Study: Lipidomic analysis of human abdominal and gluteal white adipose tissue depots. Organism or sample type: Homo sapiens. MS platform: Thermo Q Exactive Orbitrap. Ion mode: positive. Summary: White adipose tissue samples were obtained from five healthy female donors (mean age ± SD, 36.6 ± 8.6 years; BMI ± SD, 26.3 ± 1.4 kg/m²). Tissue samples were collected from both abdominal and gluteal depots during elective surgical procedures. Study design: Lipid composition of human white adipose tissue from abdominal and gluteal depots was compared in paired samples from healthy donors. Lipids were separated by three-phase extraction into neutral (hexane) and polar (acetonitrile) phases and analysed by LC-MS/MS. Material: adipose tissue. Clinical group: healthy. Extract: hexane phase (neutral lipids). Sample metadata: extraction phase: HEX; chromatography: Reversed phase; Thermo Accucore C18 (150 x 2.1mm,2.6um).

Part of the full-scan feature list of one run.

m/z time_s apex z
391.2848 1212 1.9e6 1
782.7243 1218 3.8e7 1
874.7876 1220 2.4e9 1
879.7414 1220 3.9e7 1
575.5045 1220 1.1e7 1
895.7159 1220 3.7e6 -
854.7653 1220 2.4e6 -
855.7672 1220 2.3e6 -
874.7177 1223 1.1e7 -
603.5361 1223 5.0e6 1
905.7562 1225 1.5e7 1
900.7284 1225 8.8e6 1
921.7259 1225 1.8e6 1
900.8020 1228 1.8e9 1
883.7729 1228 1.9e6 -
848.7720 1231 1.5e9 1
853.7275 1231 1.2e7 1
549.4888 1231 8.3e6 1
849.6901 1231 5.7e6 -
849.8845 1231 1.9e6 -
874.6981 1239 1.6e7 1
874.8578 1239 1.1e7 1
601.5202 1239 5.9e6 1
874.6481 1239 2.9e6 -
874.7870 1241 2.4e9 1
875.7195 1241 7.1e6 1
577.5203 1241 6.4e6 1
875.6238 1241 1.8e6 -
822.7562 1244 8.5e8 1
827.7105 1244 8.7e6 1
857.7621 1244 3.2e6 1
874.9269 1244 3.0e6 -
879.7414 1246 1.8e7 1
869.7020 1249 2.1e6 1
848.7717 1252 1.5e9 1
856.7754 1252 3.1e6 -
938.8161 1252 3.0e6 1
900.7276 1252 2.9e6 -
796.7404 1254 4.6e8 1
853.7268 1254 1.9e7 1
551.5047 1254 6.6e6 1
523.4730 1257 9.2e6 1
801.6952 1257 7.0e6 1
912.8011 1257 4.9e6 1
796.6638 1257 2.5e6 1
796.6788 1257 1.8e6 -
905.7573 1260 9.1e6 1
886.7864 1260 6.9e6 1
834.7549 1260 6.1e6 1
914.8173 1262 5.5e7 1
950.8177 1262 3.8e7 1
906.7937 1262 2.4e6 -
862.7873 1265 9.8e8 1
926.8177 1265 2.6e8 1
867.7422 1265 2.3e7 1
931.7730 1265 6.3e6 1
563.5044 1265 4.7e6 1
810.7560 1267 7.7e7 1
860.7714 1267 1.5e7 1
978.8487 1267 7.1e6 1
780.7452 1267 4.2e6 1
832.7773 1267 3.8e6 1
846.7555 1267 2.5e6 1
815.7119 1267 2.5e6 1
888.8025 1270 4.7e8 1
924.8016 1270 3.7e7 1
893.7572 1270 1.2e7 1
808.7387 1270 4.9e6 1
806.7613 1270 3.6e6 1
880.7794 1270 2.5e6 -
934.8219 1270 2.0e6 1
820.7401 1270 1.9e6 -
836.7718 1273 6.1e8 1
952.8328 1273 5.1e7 1
841.7270 1273 1.8e7 1
940.8332 1273 7.6e6 1
908.8090 1273 6.0e6 1
537.4889 1273 2.9e6 1
858.7938 1273 2.0e6 1
888.8751 1273 1.8e6 -
907.7722 1278 4.2e7 1
923.7495 1278 3.8e6 1
902.7259 1280 2.1e7 1
903.7005 1280 6.2e6 1
903.9677 1280 2.3e6 -
902.8188 1283 3.1e9 1
603.5357 1283 1.7e7 1
885.7971 1283 3.4e6 1
882.7920 1283 2.6e6 1
928.8319 1286 1.3e8 1
876.8036 1293 2.7e9 1
859.7768 1293 3.6e6 1
897.7295 1293 2.1e6 1
877.6909 1296 3.9e6 -
876.9434 1296 3.6e6 1
876.6386 1296 2.3e6 1
876.8741 1299 1.0e7 1
876.6641 1299 3.0e6 -
952.8335 1304 3.6e6 -
850.9214 1307 2.2e6 -
850.7878 1309 2.1e9 1
577.5201 1309 2.1e7 1
833.7587 1309 2.1e6 1
549.4887 1309 2.1e6 1
855.7420 1312 2.1e7 1
858.7915 1312 3.5e6 -
850.6545 1312 2.3e6 -
888.8013 1314 8.2e6 -
806.7605 1314 3.3e6 1
871.7163 1314 2.2e6 -
928.8329 1317 7.1e7 1
881.7571 1317 2.0e7 1
884.8064 1317 7.0e6 1
832.7766 1320 6.8e6 1
575.5043 1320 3.1e6 1
579.5359 1320 3.0e6 1
824.7719 1322 8.5e8 1
551.5044 1322 1.6e7 1
862.7862 1325 4.5e7 1
829.7267 1325 2.0e7 1
834.7921 1325 1.2e7 1
824.6902 1325 5.1e6 1
824.8537 1325 4.8e6 1
523.4730 1325 3.0e6 1
825.7100 1325 2.6e6 -
780.7451 1325 1.9e6 1
890.8177 1328 7.4e8 1
954.8488 1328 4.5e7 1
942.8479 1328 5.3e6 1
914.8173 1328 3.8e6 1
591.5357 1328 3.5e6 1
911.8265 1328 2.4e6 -
859.7969 1328 2.3e6 -
895.7726 1330 2.1e7 1
860.8081 1330 1.4e7 1
822.7552 1330 3.1e6 -
890.8906 1330 3.1e6 1
890.7467 1330 2.8e6 1
846.7923 1330 2.3e6 1
838.7873 1333 1.1e8 1
916.8331 1333 9.8e7 1
808.7770 1333 2.3e7 1
889.8054 1333 5.3e6 -
848.7714 1333 5.2e6 1
843.7435 1333 3.5e6 1
921.7882 1333 3.3e6 1
874.7864 1335 8.9e6 1
952.8327 1335 7.5e6 1
980.8636 1335 6.7e6 1
565.5205 1335 1.9e6 1
864.8030 1338 4.9e8 1
869.7579 1338 1.6e7 1
836.7701 1338 1.5e7 1
865.7194 1338 2.1e6 -
865.8932 1338 1.9e6 -
930.7726 1341 9.0e6 1
930.7525 1341 8.0e6 1
865.7367 1341 2.2e6 -
930.8494 1343 1.1e9 1
935.8034 1343 3.5e7 1
951.7772 1343 2.9e6 1
1003.7944 1343 2.5e6 1
956.8638 1346 9.5e7 1
982.8778 1346 8.0e6 1
782.7602 1346 6.8e6 1
961.8220 1346 3.4e6 1
886.8252 1349 5.8e6 1
912.8356 1349 3.6e6 1
911.8281 1349 3.3e6 -
631.5672 1349 2.9e6 1
977.7785 1351 3.5e6 1
909.7876 1354 4.8e7 1
904.7611 1354 1.3e7 -
925.7610 1354 3.9e6 1
904.6884 1354 2.6e6 1
906.7662 1354 2.4e6 -
904.7417 1356 1.7e7 1
904.7149 1356 5.3e6 1
904.8349 1359 2.7e9 1
605.5515 1359 1.3e7 1
603.5359 1359 7.8e6 1
887.8055 1359 3.2e6 -
905.7635 1362 7.7e6 -
860.8090 1364 1.4e7 1
878.8902 1369 9.7e6 1
878.8191 1372 2.1e9 1
577.5200 1372 1.1e7 1
883.7729 1375 4.5e7 1
878.7489 1375 1.1e7 1
878.7038 1375 5.0e6 -
899.7452 1375 2.9e6 1
879.6555 1375 2.0e6 -
834.7919 1377 1.3e7 1
916.8312 1380 6.5e6 1
912.8362 1380 4.3e6 1
951.7574 1380 2.9e6 1
861.8142 1383 3.9e6 -
862.8238 1385 3.6e7 1
983.8833 1385 2.1e6 -
867.7800 1385 2.1e6 1
853.8749 1385 1.9e6 -
852.8034 1388 6.9e8 1
579.5359 1388 7.7e6 1
551.5047 1388 6.5e6 1
918.8490 1390 1.5e8 1
857.7581 1390 2.9e7 1
890.8168 1390 2.1e7 1
923.8045 1390 5.6e6 1
808.7769 1390 5.2e6 1
852.8898 1390 4.2e6 1
873.7317 1390 2.4e6 1
944.8642 1393 1.4e7 1
888.8386 1393 1.0e7 1
866.8182 1396 7.8e7 1
563.5408 1396 3.6e6 1
849.7753 1396 2.8e6 -
819.7813 1396 2.4e6 1
958.8805 1398 2.2e8 1
836.8085 1398 6.5e7 1
963.8353 1398 1.2e7 1
874.7871 1398 6.6e6 -
841.7635 1398 5.5e6 1
871.7737 1398 4.3e6 1
537.5250 1398 3.2e6 1
892.8341 1401 3.0e8 1
984.8959 1401 4.4e7 1
1010.9118 1401 2.6e6 1
989.8515 1401 2.4e6 1
970.8814 1401 2.0e6 1
864.8013 1404 1.9e7 1
897.7889 1404 1.9e7 1
892.9262 1404 1.8e6 1
875.7908 1406 4.1e6 -
850.8241 1406 2.1e6 1
940.8691 1406 2.0e6 1
848.8091 1406 1.9e6 1
810.7920 1411 1.8e7 1
815.7490 1411 1.8e6 1
932.8661 1414 8.2e8 1
937.8196 1414 4.6e7 1
932.9644 1417 5.4e6 1
953.7945 1417 4.3e6 1
1005.8090 1417 4.1e6 1
932.9919 1417 1.9e6 1
932.9433 1419 2.4e6 1
633.5828 1419 1.9e6 1
603.5354 1419 1.9e6 1
869.8304 1419 1.9e6 -
888.8401 1422 1.5e7 1
972.8953 1422 1.0e7 1
914.8562 1422 2.6e6 1
916.8717 1425 2.4e6 1
850.8244 1427 2.0e6 1
906.9444 1430 9.3e6 1
906.9255 1430 6.5e6 1
906.9711 1430 3.5e6 1
906.8506 1433 1.2e9 1
605.5514 1433 8.9e6 1
607.5672 1433 3.1e6 1
911.8041 1435 5.3e7 1
906.7763 1435 7.4e6 1
979.7915 1435 5.8e6 1
927.7777 1435 4.4e6 1
862.8242 1438 1.1e7 1
890.8553 1443 3.0e7 1
895.8102 1443 3.6e6 1
951.8356 1443 2.8e6 1
946.8802 1446 3.7e7 1
880.8348 1448 4.6e8 1
918.8476 1448 5.6e6 1
579.5358 1448 4.5e6 1
953.7766 1448 2.5e6 1
986.9121 1451 7.5e7 1
885.7891 1451 3.5e7 1
1012.9274 1451 7.7e6 1
901.7626 1451 3.2e6 1
880.9245 1451 2.6e6 1
880.7637 1451 2.1e6 -
836.8080 1454 3.5e6 1
864.8404 1456 4.3e7 1
894.8491 1456 3.1e7 1
899.8040 1456 3.6e6 -
565.5556 1456 2.0e6 1
591.5722 1456 1.8e6 -
920.8650 1459 7.5e7 1
869.7952 1459 7.7e6 1
900.8041 1459 4.4e6 1
848.7717 1459 4.3e6 -
925.8201 1462 1.0e7 1
892.8328 1464 1.0e7 1
965.8507 1470 3.2e7 1
981.8243 1470 4.1e6 1
960.8969 1472 2.3e8 1
838.8237 1475 1.4e7 1
1000.9267 1475 4.5e6 1
989.9242 1475 4.5e6 1
843.7790 1475 3.8e6 1
991.8666 1478 7.7e6 1
944.9027 1478 3.1e6 1
916.8712 1478 2.2e6 1
934.8823 1488 3.4e8 1
939.8359 1488 4.3e7 1
955.8091 1488 4.8e6 1
1007.8292 1488 1.9e6 1
890.8554 1496 2.9e6 1
974.9119 1499 2.1e7 1
979.8673 1499 4.9e6 1
918.8871 1499 4.4e6 1
1014.9430 1502 1.2e7 1
1019.8978 1502 2.9e6 1
908.8655 1510 1.4e8 1
913.8195 1510 3.0e7 1
929.7938 1510 3.4e6 1
948.8958 1515 1.8e7 1
892.8709 1515 5.8e6 1
953.8509 1515 4.0e6 1
897.8259 1515 2.3e6 1
988.9274 1523 8.9e7 1
993.8822 1523 2.1e7 1
1009.8559 1523 2.7e6 1
972.9334 1528 2.2e6 1
866.8549 1534 2.0e6 1
922.8801 1536 4.4e6 1
962.9123 1539 6.9e7 1
967.8669 1539 1.9e7 1
946.9183 1539 2.4e6 1
983.8408 1539 2.3e6 1
1002.9437 1547 7.1e6 1
1007.8990 1547 2.3e6 1
976.9290 1561 6.4e6 1
981.8843 1561 2.2e6 1
936.8978 1564 1.5e7 1
941.8531 1564 5.1e6 1
920.9029 1564 1.9e6 1
1016.9606 1569 1.2e7 1
1021.9157 1569 4.1e6 1
990.9449 1586 1.7e7 1
995.9001 1586 6.3e6 1
964.9288 1608 2.6e6 1
1044.9917 1610 2.3e6 1
1018.9761 1624 3.5e6 1
881.7583 1635 2.4e6 1
391.2851 1662 8.7e6 1
413.2672 1933 8.0e6 1
301.1416 1954 2.1e6 1
420.8859 1954 2.0e6 1
430.9146 1959 2.2e7 1
362.9269 1959 1.6e7 1
498.9023 1959 1.5e7 1
566.8898 1959 1.2e7 1
634.8772 1959 9.5e6 1
702.8646 1959 8.0e6 1
770.8521 1959 6.6e6 1
838.8396 1959 5.1e6 1
906.8265 1959 3.6e6 1
294.9395 1959 3.0e6 -
974.8148 1959 2.8e6 1
1042.8024 1959 2.0e6 -
